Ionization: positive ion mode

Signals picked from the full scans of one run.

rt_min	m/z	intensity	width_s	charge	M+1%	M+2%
16.05	367.278	4.1e1	4	-	-	-
16.05	700.650	2.8e1	5	-	-	-
16.05	706.676	2.8e1	6	-	-	-
16.05	497.470	2.3e1	5	-	-	-
16.05	556.467	1.9e1	5	-	-	-
16.05	393.287	1.3e1	5	-	-	-
16.06	638.633	6.5e1	5	-	-	-
16.06	555.551	4.6e1	8	-	-	-
16.06	678.661	4.6e1	3	-	-	-
16.06	688.664	3.9e1	5	-	-	-
16.06	484.482	3.4e1	6	-	-	-
16.06	682.644	3.2e1	6	-	-	-
16.06	782.542	2.4e1	9	-	-	-
16.06	770.805	1.9e1	4	-	-	-
16.06	870.747	1.1e1	5	-	-	-
16.07	591.556	5.6e1	21	-	-	-
16.07	595.580	5.1e1	5	-	-	-
16.07	508.478	5.1e1	14	-	-	-
16.07	656.599	4.5e1	8	-	-	-
16.07	158.962	4.3e1	4	-	-	-
16.07	511.495	3.9e1	14	-	-	-
16.07	718.715	2.6e1	3	-	-	-
16.07	113.013	2.3e1	8	-	-	-
16.07	521.458	2.1e1	6	-	-	-
16.07	724.654	1.5e1	5	-	-	-
16.07	129.987	1.4e1	6	-	-	-
16.07	469.909	1.4e1	4	-	-	-
16.08	506.464	3.6e1	6	-	-	-
16.08	585.490	2.4e1	3	-	-	-
16.08	673.642	2.3e1	7	-	-	-
16.08	657.592	2.1e1	3	-	-	-
16.08	486.488	1.9e1	3	-	-	-
16.08	671.628	1.9e1	5	-	-	-
16.08	630.582	6.9e1	8	-	-	-
16.09	621.602	5.2e1	5	-	-	-
16.09	676.652	5.1e1	10	-	-	-
16.09	600.541	4.9e1	4	-	-	-
16.09	583.587	4.4e1	9	-	-	-
16.09	647.619	3.7e1	5	-	-	-
16.09	673.632	3.1e1	5	-	-	-
16.09	441.299	2.7e1	5	-	-	-
16.09	485.344	2.1e1	5	-	-	-
16.10	650.639	6.4e1	6	1	53	-
16.10	520.472	5.5e1	11	-	-	-
16.10	663.653	2.9e1	5	-	-	-
16.10	143.064	2.6e1	12	-	-	-
16.10	509.474	2.6e1	8	-	-	-
16.10	487.363	2.2e1	6	-	-	-
16.10	530.453	1.9e1	4	-	-	-
16.10	105.954	1.5e1	16	-	-	-
16.10	529.532	1.3e1	4	-	-	-
16.11	642.584	4.8e1	10	-	-	-
16.11	338.333	4.2e1	9	-	-	-
16.11	603.544	3.9e1	3	-	-	-
16.11	675.641	2.8e1	3	-	-	-
16.11	667.673	2.6e1	4	-	-	-
16.11	518.458	2.6e1	8	-	-	-
16.11	693.696	2.5e1	4	-	-	-
16.12	572.509	3.7e1	3	-	-	-
16.12	639.642	3.3e1	6	-	-	-
16.12	643.573	2.6e1	4	-	-	-
16.12	708.715	2.4e1	4	-	-	-
16.12	100.008	1.4e1	3	-	-	-
16.12	186.143	1.2e1	7	-	-	-
16.13	586.525	4.7e1	13	-	-	-
16.13	498.488	4.6e1	8	-	-	-
16.13	470.465	1.9e1	5	-	-	-
16.13	744.715	1.7e1	7	-	-	-
16.13	609.595	5.3e1	18	-	-	-
16.13	567.563	5.0e1	3	-	-	-
16.13	617.559	3.4e1	3	-	-	-
16.13	698.650	2.5e1	8	-	-	-
16.13	468.442	2.4e1	7	-	-	-
16.13	533.468	2.0e1	5	-	-	-
16.13	457.314	1.4e1	4	-	-	-
16.14	662.645	5.9e1	11	-	-	-
16.14	605.570	5.2e1	9	-	-	-
16.14	615.563	2.8e1	5	-	-	-
16.15	602.554	7.1e1	10	-	-	-
16.15	610.607	6.2e1	7	-	-	-
16.15	184.983	5.4e1	17	-	-	-
16.15	607.578	4.8e1	3	-	-	-
16.15	600.531	4.7e1	11	-	-	-
16.15	516.439	2.0e1	5	-	-	-
16.16	638.641	6.9e1	12	-	-	-
16.16	617.570	4.2e1	8	-	-	-
16.16	407.323	3.1e1	11	-	-	-
16.16	653.655	2.8e1	4	-	-	-
16.16	654.586	2.3e1	4	-	-	-
16.16	223.980	1.7e1	3	-	-	-
16.16	750.719	1.4e1	4	-	-	-
16.16	442.856	1.4e1	5	-	-	-
16.17	157.080	6.5e1	36	-	-	-
16.17	553.536	5.1e1	14	-	-	-
16.17	581.573	5.0e1	8	-	-	-
16.17	631.586	3.4e1	11	-	-	-
16.17	547.478	2.7e1	5	-	-	-
16.17	458.452	1.4e1	7	-	-	-
16.18	567.553	5.7e1	4	-	-	-
16.18	628.573	5.0e1	5	-	-	-
16.18	663.632	3.2e1	4	-	-	-
16.18	679.671	2.8e1	5	-	-	-
16.18	714.673	2.5e1	9	-	-	-
16.18	143.068	2.3e1	6	-	-	-
16.19	676.666	5.3e1	12	-	-	-
16.19	498.497	3.9e1	5	-	-	-
16.19	688.649	3.9e1	5	-	-	-
16.19	651.643	3.9e1	5	-	-	-
16.19	659.617	2.7e1	6	-	-	-
16.19	113.010	1.8e1	5	-	-	-
16.19	726.693	1.6e1	7	-	-	-
16.19	543.450	1.3e1	2	-	-	-
16.19	614.549	5.0e1	9	-	-	-
16.19	664.642	4.7e1	6	-	-	-
16.19	583.591	4.2e1	4	-	-	-
16.19	603.550	3.1e1	4	-	-	-
16.19	103.954	2.7e1	18	-	-	-
16.20	534.485	6.0e1	5	-	-	-
16.20	577.534	5.5e1	8	-	-	-
16.20	652.665	5.4e1	5	-	-	-
16.20	319.295	5.4e1	5	-	-	-
16.20	611.603	3.8e1	5	-	-	-
16.20	506.464	3.3e1	3	-	-	-
16.20	471.312	1.9e1	5	-	-	-
16.20	504.451	1.7e1	5	-	-	-
16.20	250.166	1.1e1	5	-	-	-
16.21	658.611	5.5e1	21	-	-	-
16.21	496.474	4.9e1	10	-	-	-
16.21	623.605	4.8e1	3	-	-	-
16.21	670.618	3.9e1	6	-	-	-
16.21	537.504	3.4e1	10	-	-	-
16.21	625.628	3.3e1	7	-	-	-
16.21	509.478	2.5e1	5	-	-	-
16.21	500.506	2.2e1	8	-	-	-
16.21	732.723	2.2e1	4	-	-	-
16.21	129.985	2.1e1	7	-	-	-
16.21	495.464	1.8e1	7	-	-	-
16.21	313.229	1.6e1	4	-	-	-
16.22	616.568	7.1e1	25	-	-	-
16.22	338.333	5.6e1	7	-	-	-
16.22	617.429	1.8e1	4	-	-	-
16.22	341.247	1.6e1	7	-	-	-
16.22	464.404	1.5e1	4	-	-	-
16.23	525.510	3.6e1	11	-	-	-
16.23	698.632	2.9e1	9	-	-	-
16.23	558.491	2.6e1	5	-	-	-
16.23	182.958	2.3e1	2	-	-	-
16.23	663.452	1.6e1	5	-	-	-
16.24	595.583	5.9e1	8	-	-	-
16.24	623.616	5.8e1	11	-	-	-
16.24	551.526	4.3e1	8	-	-	-
16.24	528.534	2.8e1	4	-	-	-
16.24	680.694	2.7e1	5	-	-	-
16.24	691.692	2.3e1	9	-	-	-
16.24	702.850	1.6e1	5	-	-	-
16.24	607.590	4.9e1	10	-	-	-
16.24	619.587	4.4e1	4	-	-	-
16.24	551.515	3.9e1	11	-	-	-
16.24	661.628	3.6e1	9	-	-	-
16.24	643.577	3.2e1	4	-	-	-
16.24	362.923	2.5e1	8	-	-	-
16.24	702.843	2.4e1	6	-	-	-
16.24	556.461	1.7e1	5	-	-	-
16.24	746.721	1.5e1	2	-	-	-
16.25	602.559	7.2e1	4	-	-	-
16.25	362.915	4.9e1	16	-	-	-
16.25	532.466	4.5e1	7	-	-	-
16.25	146.980	4.1e1	5	-	-	-
16.25	645.602	3.8e1	7	-	-	-
16.25	470.461	2.6e1	7	-	-	-
16.25	677.639	2.5e1	5	-	-	-
16.25	659.609	2.5e1	4	-	-	-
16.25	703.650	2.4e1	4	-	-	-
16.25	186.146	1.8e1	5	-	-	-
16.25	575.395	1.3e1	4	-	-	-
16.26	560.503	5.4e1	17	-	-	-
16.26	635.618	4.7e1	10	-	-	-
16.26	546.484	4.3e1	12	-	-	-
16.26	549.499	4.1e1	12	-	-	-
16.26	690.669	3.7e1	11	-	-	-
16.26	265.960	3.6e1	15	-	-	-
16.26	561.513	2.4e1	5	-	-	-
16.26	527.532	2.3e1	8	-	-	-
16.26	498.892	2.1e1	11	-	-	-
16.27	646.607	6.6e1	10	-	-	-
16.27	650.633	6.5e1	10	1	56	-
16.27	692.680	4.1e1	6	-	-	-
16.27	511.493	2.3e1	10	-	-	-
16.27	687.650	2.2e1	7	-	-	-
16.27	471.328	1.6e1	3	-	-	-
16.28	520.468	4.3e1	3	-	-	-
16.28	637.622	4.3e1	5	-	-	-
16.29	617.559	3.6e1	4	-	-	-
16.29	498.488	3.2e1	4	-	-	-
16.29	633.142	2.9e1	4	-	-	-
16.29	143.061	2.4e1	5	-	-	-
16.29	629.573	2.2e1	3	-	-	-
16.29	465.336	1.9e1	6	-	-	-
16.29	483.469	1.5e1	4	-	-	-
16.30	567.555	5.6e1	12	-	-	-
16.30	526.513	5.5e1	11	-	-	-
16.30	666.674	4.4e1	6	-	-	-
16.30	570.565	3.6e1	4	-	-	-
16.30	506.464	3.2e1	11	-	-	-
16.30	657.589	2.4e1	8	-	-	-
16.30	635.131	1.8e1	2	-	-	-
16.30	579.553	6.1e1	8	-	-	-
16.30	430.912	5.1e1	5	-	-	-
16.30	600.539	4.1e1	5	-	-	-
16.30	647.632	3.8e1	5	-	-	-
16.30	528.530	2.6e1	4	-	-	-
16.30	653.660	2.0e1	4	-	-	-
16.30	641.542	1.8e1	4	-	-	-
16.30	731.696	1.6e1	4	-	-	-
16.31	534.489	4.6e1	3	-	-	-
16.31	561.501	3.2e1	5	-	-	-
16.31	518.447	3.0e1	3	-	-	-
16.31	413.260	3.0e1	4	-	-	-
16.31	484.475	2.8e1	8	-	-	-
16.31	566.888	2.6e1	4	-	-	-
16.31	702.861	2.4e1	6	-	-	-
16.32	520.476	5.2e1	17	-	-	-
16.32	628.572	4.5e1	6	-	-	-
16.32	589.535	3.7e1	13	-	-	-
16.32	496.478	3.6e1	4	-	-	-
16.32	143.953	3.5e1	7	-	-	-
16.32	665.667	2.8e1	5	-	-	-
16.32	559.489	2.7e1	4	-	-	-
16.32	498.885	2.4e1	6	-	-	-
16.32	722.628	1.4e1	4	-	-	-
16.33	540.530	6.8e1	14	-	-	-
16.33	539.521	4.9e1	23	-	-	-
16.33	482.463	3.8e1	4	-	-	-
16.33	103.954	2.9e1	12	-	-	-
16.33	401.275	1.3e1	6	-	-	-
16.33	736.737	1.2e1	4	-	-	-
16.34	660.629	5.5e1	14	-	-	-
16.34	510.486	4.6e1	4	-	-	-
16.34	642.578	4.2e1	11	-	-	-
16.34	532.464	3.2e1	5	-	-	-
16.34	689.649	2.1e1	6	-	-	-
16.34	679.670	1.9e1	5	-	-	-
16.34	102.089	1.7e1	7	-	-	-
16.34	243.891	1.5e1	6	-	-	-
16.34	110.013	1.3e1	4	-	-	-
16.35	610.614	6.2e1	5	-	-	-
16.35	581.566	5.7e1	13	-	-	-
16.35	265.961	4.3e1	3	-	-	-
16.35	684.623	3.4e1	8	-	-	-
16.35	668.617	3.1e1	5	-	-	-
16.35	643.580	3.0e1	5	-	-	-
16.35	443.317	2.3e1	3	-	-	-
16.35	399.299	2.1e1	5	-	-	-
16.35	597.600	4.6e1	5	-	-	-
16.35	553.544	4.5e1	7	-	-	-
16.35	706.710	3.4e1	6	-	-	-
16.35	599.516	2.1e1	4	-	-	-
16.35	491.422	1.3e1	4	-	-	-
16.36	406.318	6.4e1	8	-	-	-
16.36	605.576	5.9e1	8	-	-	-
16.36	518.460	3.2e1	15	-	-	-
16.36	691.663	2.4e1	4	-	-	-
16.36	746.716	1.9e1	4	-	-	-
16.36	140.993	1.9e1	6	-	-	-
16.36	499.498	1.8e1	8	-	-	-
16.36	497.491	1.8e1	3	-	-	-
16.37	624.621	6.0e1	5	-	-	-
16.37	588.542	5.3e1	8	-	-	-
16.37	569.567	4.1e1	12	-	-	-
16.37	523.495	3.1e1	9	-	-	-
16.37	566.872	2.8e1	4	-	-	-
16.37	129.983	2.3e1	7	-	-	-
16.37	760.748	2.1e1	5	-	-	-
16.37	136.018	1.6e1	8	-	-	-
16.37	472.467	1.2e1	7	-	-	-
16.38	664.657	5.7e1	5	-	-	-
16.38	587.520	3.1e1	7	-	-	-
16.38	659.621	2.9e1	9	-	-	-
16.38	547.481	2.8e1	8	-	-	-
16.39	636.629	6.8e1	12	-	-	-
16.39	413.250	3.1e1	3	-	-	-
16.39	407.320	2.2e1	7	-	-	-
16.40	607.572	6.1e1	6	-	-	-
16.40	676.652	4.8e1	5	1	68	-
16.40	688.658	3.7e1	2	-	-	-
16.41	648.621	6.4e1	6	-	-	-
16.41	650.636	6.3e1	13	-	-	-
16.41	638.630	5.7e1	3	-	-	-
16.41	614.548	4.8e1	8	-	-	-
16.41	639.649	2.7e1	6	-	-	-
16.41	500.501	2.2e1	7	-	-	-
16.41	385.289	1.8e1	4	-	-	-
16.41	469.905	1.8e1	3	-	-	-
16.41	658.602	5.2e1	4	-	-	-
16.41	674.640	5.1e1	22	-	-	-
16.41	581.571	5.0e1	19	-	-	-
16.41	704.691	3.1e1	11	-	-	-
16.41	706.683	3.0e1	3	-	-	-
16.41	718.712	2.3e1	5	-	-	-
16.41	724.670	1.3e1	4	-	-	-
16.42	560.497	5.0e1	3	-	-	-
16.42	561.509	2.8e1	10	-	-	-
16.42	693.702	2.2e1	7	-	-	-
16.43	616.563	5.9e1	13	-	-	-
16.43	690.678	3.9e1	8	-	-	-
16.43	686.649	3.9e1	4	-	-	-
16.43	600.532	3.5e1	3	-	-	-
16.43	627.562	3.1e1	4	-	-	-
16.43	525.495	2.7e1	4	-	-	-
16.43	657.610	2.1e1	3	-	-	-
16.43	838.807	1.9e1	4	-	-	-
16.43	726.665	1.8e1	6	-	-	-
16.43	468.433	1.6e1	6	-	-	-
16.43	575.389	1.5e1	4	-	-	-
16.44	621.600	5.0e1	3	-	-	-
16.44	656.591	4.8e1	10	-	-	-
16.44	544.465	1.7e1	7	-	-	-
16.44	715.670	1.4e1	6	-	-	-
16.44	556.449	1.2e1	5	-	-	-
16.45	526.521	5.8e1	3	-	-	-
16.45	595.577	5.1e1	17	-	-	-
16.45	484.469	3.0e1	12	-	-	-
16.46	648.629	6.6e1	6	1	55	-
16.46	624.622	6.3e1	3	-	-	-
16.46	652.659	4.2e1	4	-	-	-
16.46	623.613	3.8e1	8	-	-	-
16.46	537.509	3.6e1	22	-	-	-
16.46	338.328	2.9e1	5	-	-	-
16.46	143.957	2.5e1	9	-	-	-
16.46	464.406	1.2e1	4	-	-	-
16.46	406.324	7.0e1	6	-	-	-
16.46	671.621	2.2e1	5	-	-	-
16.46	794.549	1.8e1	4	-	-	-
16.46	731.703	1.4e1	4	-	-	-
16.47	566.871	3.4e1	5	-	-	-
16.47	570.473	2.2e1	4	-	-	-
16.47	143.064	2.0e1	6	-	-	-
16.48	638.631	5.7e1	7	-	-	-
16.48	607.583	5.5e1	7	-	-	-
16.48	583.584	3.6e1	8	-	-	-
16.48	102.086	1.9e1	2	-	-	-
16.49	630.589	6.1e1	13	-	-	-
16.49	565.534	4.6e1	5	-	-	-
16.49	605.565	4.4e1	6	-	-	-
16.49	586.521	4.2e1	8	-	-	-
16.49	637.638	3.8e1	6	-	-	-
16.49	728.684	2.8e1	5	-	-	-
16.49	744.749	1.4e1	6	-	-	-
16.50	660.629	5.9e1	6	-	-	-
16.50	265.958	5.5e1	4	-	-	-
16.50	634.865	2.4e1	8	-	-	-
16.50	184.983	1.8e1	5	-	-	-
16.50	243.942	1.5e1	3	-	-	-
16.51	664.648	5.4e1	6	-	-	-
16.51	146.978	4.5e1	33	-	-	-
16.51	539.526	3.4e1	5	-	-	-
16.51	563.527	3.4e1	4	-	-	-
16.51	551.520	3.3e1	6	-	-	-
16.51	705.501	3.2e1	4	-	-	-
16.51	615.547	3.0e1	5	-	-	-
16.51	704.700	2.6e1	4	-	-	-
16.51	605.896	1.9e1	7	-	-	-
16.51	397.319	6.5e1	2	-	-	-
16.51	548.505	5.9e1	6	-	-	-
16.51	512.509	4.4e1	6	-	-	-
16.51	560.509	4.3e1	4	-	-	-
16.51	686.638	4.3e1	21	1	67	-
16.51	362.926	4.3e1	3	-	-	-
16.51	688.655	3.9e1	5	-	-	-
16.51	659.609	3.1e1	6	-	-	-
16.51	549.498	3.0e1	4	-	-	-
16.51	813.486	2.9e1	6	-	-	-
16.51	470.466	2.0e1	11	-	-	-
16.51	139.987	1.8e1	11	-	-	-
16.51	456.452	1.3e1	5	-	-	-
16.51	495.478	1.2e1	6	-	-	-
16.52	510.490	5.4e1	15	-	-	-
16.52	526.523	5.0e1	4	-	-	-
16.52	672.629	4.5e1	19	-	-	-
16.52	496.482	3.4e1	6	-	-	-
16.52	631.579	3.3e1	16	-	-	-
16.52	528.536	2.7e1	10	-	-	-
16.52	535.494	2.6e1	10	-	-	-
16.52	107.963	1.2e1	5	-	-	-
16.53	588.532	6.2e1	19	-	-	-
16.53	534.481	5.6e1	6	-	-	-
16.53	678.668	4.7e1	17	-	-	-
16.53	663.647	4.3e1	8	-	-	-
16.53	617.562	3.7e1	4	-	-	-
16.53	326.874	1.9e1	3	-	-	-
16.53	102.087	1.9e1	4	-	-	-
16.54	567.552	4.9e1	12	-	-	-
16.54	600.536	4.1e1	5	-	-	-
16.54	628.569	3.7e1	3	-	-	-
16.54	572.495	3.7e1	4	-	-	-
16.54	661.470	3.6e1	6	-	-	-
16.54	129.987	2.5e1	15	-	-	-
16.54	516.437	1.9e1	5	-	-	-
16.54	722.729	1.2e1	6	-	-	-
16.55	526.514	5.6e1	7	-	-	-
